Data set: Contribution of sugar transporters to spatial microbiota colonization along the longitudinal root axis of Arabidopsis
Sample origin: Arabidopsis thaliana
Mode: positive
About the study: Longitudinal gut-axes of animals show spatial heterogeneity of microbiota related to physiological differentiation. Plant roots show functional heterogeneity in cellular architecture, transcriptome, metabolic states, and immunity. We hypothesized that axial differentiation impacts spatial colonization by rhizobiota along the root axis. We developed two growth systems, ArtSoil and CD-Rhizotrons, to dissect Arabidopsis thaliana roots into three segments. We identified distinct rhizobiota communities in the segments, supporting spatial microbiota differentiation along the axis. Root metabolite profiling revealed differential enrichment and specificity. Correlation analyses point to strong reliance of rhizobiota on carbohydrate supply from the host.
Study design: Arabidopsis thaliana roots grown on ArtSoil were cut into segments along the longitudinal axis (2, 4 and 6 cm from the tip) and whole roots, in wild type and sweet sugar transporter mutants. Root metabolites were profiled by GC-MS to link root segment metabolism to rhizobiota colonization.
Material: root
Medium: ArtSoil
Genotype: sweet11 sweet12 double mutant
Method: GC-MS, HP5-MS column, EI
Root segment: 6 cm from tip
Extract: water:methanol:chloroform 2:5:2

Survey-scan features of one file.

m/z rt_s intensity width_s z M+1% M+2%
190.0 1435 1.7e3 3 - - -
186.0 1435 1.5e3 2 - - -
104.0 1435 1.5e3 4 - - -
60.9 1435 1.4e3 9 - - -
262.1 1435 1.3e3 2 - - -
297.1 1435 1.2e3 3 - - -
230.1 1435 1.2e3 3 - - -
213.1 1435 9.4e3 2 - - -
173.1 1435 8.6e3 2 - - -
177.1 1435 8.1e3 3 - - -
471.4 1435 8.0e3 2 1 42 13
111.1 1435 7.9e3 2 1 16 24
123.1 1435 7.6e3 2 - - -
146.1 1435 7.3e3 2 - - -
83.1 1435 7.1e3 3 - - -
215.1 1435 6.9e3 2 - - -
67.1 1435 6.4e3 3 - - -
157.1 1435 6.2e3 2 - - -
117.0 1435 6.0e3 3 - - -
329.2 1435 5.7e3 3 1 28 -
134.1 1435 5.7e3 2 - - -
171.1 1435 4.7e3 2 - - -
132.1 1435 4.4e3 3 - - -
99.1 1435 4.4e3 3 1 14 -
247.2 1435 4.4e3 2 - - -
151.1 1435 4.2e3 2 - - -
162.1 1435 4.0e3 3 - - -
158.0 1435 3.7e3 3 - - -
354.3 1435 3.6e3 2 - - -
214.1 1435 3.4e3 2 - - -
204.1 1435 2.8e3 3 - - -
94.0 1435 2.8e3 2 - - -
288.2 1435 2.5e3 2 - - -
219.1 1435 2.4e3 3 - - -
139.1 1435 2.4e3 3 - - -
116.0 1435 2.1e3 3 - - -
234.2 1435 2.1e3 2 - - -
178.0 1435 1.9e3 3 - - -
301.2 1435 1.6e3 2 - - -
182.0 1435 1.6e3 2 - - -
166.0 1435 1.5e3 2 - - -
345.1 1435 1.5e3 3 - - -
243.1 1435 1.4e3 3 - - -
339.2 1435 1.3e3 2 - - -
188.1 1435 1.3e3 2 - - -
250.0 1435 1.3e3 3 - - -
202.1 1435 1.2e3 2 - - -
175.1 1436 6.6e3 2 - - -
125.1 1436 4.6e3 3 - - -
303.2 1436 4.5e3 2 1 30 17
259.2 1436 4.1e3 2 - - -
115.0 1436 4.0e3 3 - - -
106.1 1436 3.9e3 3 - - -
205.1 1436 3.8e3 2 - - -
187.1 1436 3.8e3 2 - - -
174.1 1436 3.6e3 2 - - -
122.1 1436 3.5e3 2 - - -
179.0 1436 3.2e3 3 - - -
235.1 1436 3.0e3 3 1 28 -
302.2 1436 3.0e3 2 - - -
274.2 1436 3.0e3 2 - - -
110.1 1436 2.9e3 3 - - -
228.1 1436 2.8e3 2 - - -
287.2 1436 2.8e3 2 - - -
227.1 1436 2.6e3 3 - - -
241.1 1436 2.6e3 2 - - -
273.2 1436 2.6e3 2 - - -
233.1 1436 2.6e3 3 - - -
150.1 1436 2.5e3 3 - - -
181.0 1436 2.3e3 3 - - -
92.0 1436 2.2e3 3 - - -
196.0 1436 2.1e3 3 - - -
395.3 1436 2.0e3 2 - - -
70.0 1436 1.9e3 4 - - -
484.4 1436 1.9e3 2 - - -
176.1 1436 1.7e3 3 - - -
367.3 1436 1.7e3 2 - - -
248.1 1436 1.5e3 2 - - -
289.2 1436 1.5e3 2 - - -
167.0 1436 1.4e3 4 - - -
260.1 1436 1.3e3 3 - - -
168.0 1436 1.3e3 3 - - -
222.1 1436 1.3e3 3 - - -
246.1 1436 1.2e3 3 - - -
82.0 1436 2.4e3 4 - - -
101.0 1436 2.0e3 3 - - -
141.0 1436 1.9e3 3 - - -
194.0 1436 1.5e3 21 - - -
68.0 1436 1.4e3 4 - - -
299.0 1436 1.3e3 4 - - -
180.0 1436 1.3e3 3 - - -
285.1 1436 1.2e3 3 - - -
257.1 1436 2.4e3 3 - - -
153.1 1436 1.7e3 3 - - -
312.9 1437 1.3e3 5 - - -
87.0 1437 1.3e3 24 - - -
215.1 1441 1.2e3 3 - - -
165.8 1449 1.2e3 4 - - -
97.1 1456 2.2e3 2 - - -
324.9 1460 2.1e3 3 - - -
401.9 1461 1.5e3 8 - - -
371.1 1462 2.2e3 8 - - -
223.0 1462 6.9e3 8 - - -
284.0 1462 2.0e3 11 - - -
343.0 1462 4.0e3 13 - - -
280.0 1462 1.9e3 8 - - -
297.1 1463 3.5e3 9 - - -
353.0 1463 1.3e3 8 - - -
416.0 1463 2.0e3 8 - - -
475.0 1463 1.3e3 8 - - -
339.0 1463 2.5e3 7 1 38 -
369.1 1463 8.1e3 8 - - -
431.1 1463 6.6e3 9 1 35 17
370.1 1463 3.4e3 8 - - -
505.1 1463 3.3e3 8 - - -
279.0 1463 3.2e3 7 - - -
145.0 1463 2.3e3 10 - - -
224.0 1463 1.6e3 8 - - -
344.0 1463 1.4e3 14 - - -
296.1 1464 5.2e3 8 - - -
415.0 1464 5.1e3 8 - - -
504.1 1464 4.0e3 9 - - -
413.0 1464 1.6e3 7 1 38 -
298.0 1464 1.2e3 7 - - -
417.0 1464 1.9e3 9 - - -
266.0 1464 1.6e3 12 - - -
399.0 1464 1.5e3 9 - - -
489.0 1464 1.5e3 6 - - -
401.0 1464 4.1e3 9 - - -
358.0 1464 2.7e3 8 - - -
325.0 1464 2.7e3 10 - - -
503.1 1465 8.2e3 8 - - -
342.0 1465 5.3e3 9 - - -
506.1 1465 1.4e3 7 - - -
359.0 1465 1.2e3 6 - - -
484.4 1465 1.3e3 3 1 48 -
86.9 1465 1.3e3 31 - - -
206.0 1466 2.1e3 1 - - -
156.9 1466 1.4e3 7 - - -
93.0 1466 1.2e3 36 - - -
269.9 1466 1.3e3 6 - - -
150.0 1466 1.2e3 22 - - -
133.9 1467 1.8e3 94 - - -
125.0 1468 1.3e3 7 - - -
157.9 1468 1.3e3 12 - - -
369.1 1480 4.3e3 3 - - -
505.1 1480 1.9e3 3 1 49 -
204.1 1480 6.8e3 3 - - -
362.1 1480 5.1e3 3 - - -
504.1 1480 2.7e3 3 - - -
143.0 1480 1.2e3 10 - - -
295.1 1480 8.4e3 3 1 32 25
431.1 1480 4.5e3 3 1 37 -
129.0 1480 3.6e3 5 - - -
437.2 1480 3.5e3 3 1 42 -
342.0 1480 3.5e3 4 - - -
363.1 1480 2.9e3 3 1 23 -
400.9 1480 2.1e3 3 - - -
243.0 1480 2.0e3 3 - - -
156.9 1480 1.3e3 14 - - -
218.1 1481 3.6e3 5 - - -
205.0 1481 3.5e3 4 - - -
271.1 1481 2.9e3 3 - - -
415.0 1481 2.8e3 3 1 40 -
145.0 1481 1.8e3 4 - - -
371.0 1481 1.6e3 3 1 26 -
203.0 1481 1.2e3 4 - - -
503.1 1481 5.7e3 3 - - -
370.1 1481 1.8e3 2 - - -
358.0 1481 1.8e3 3 1 38 -
279.0 1481 1.6e3 3 - - -
451.2 1481 2.6e3 3 1 42 28
400.9 1481 2.1e3 3 - - -
339.0 1481 1.3e3 4 - - -
169.0 1481 3.0e3 3 1 18 23
219.0 1481 2.1e3 4 - - -
319.1 1481 1.5e3 3 - - -
158.0 1481 1.2e3 12 - - -
125.0 1486 1.3e3 19 - - -
156.1 1488 1.6e3 2 - - -
111.0 1491 1.5e3 22 - - -
132.0 1492 1.4e3 9 - - -
357.1 1492 1.2e3 2 - - -
95.0 1493 1.9e3 47 - - -
165.0 1495 2.5e3 83 - - -
97.0 1496 2.6e3 30 - - -
236.0 1497 3.5e3 3 - - -
238.0 1497 2.2e3 3 - - -
237.0 1497 1.5e3 3 - - -
179.0 1497 3.7e3 4 - - -
219.0 1497 3.3e3 3 - - -
488.4 1497 1.8e3 2 - - -
85.0 1497 2.2e3 4 - - -
84.0 1498 1.3e3 5 - - -
156.9 1499 1.2e3 2 - - -
121.0 1502 1.3e3 33 - - -
156.9 1504 1.3e3 20 - - -
126.0 1505 1.2e3 1 - - -
158.0 1506 1.2e3 15 - - -
180.9 1512 1.2e3 4 - - -
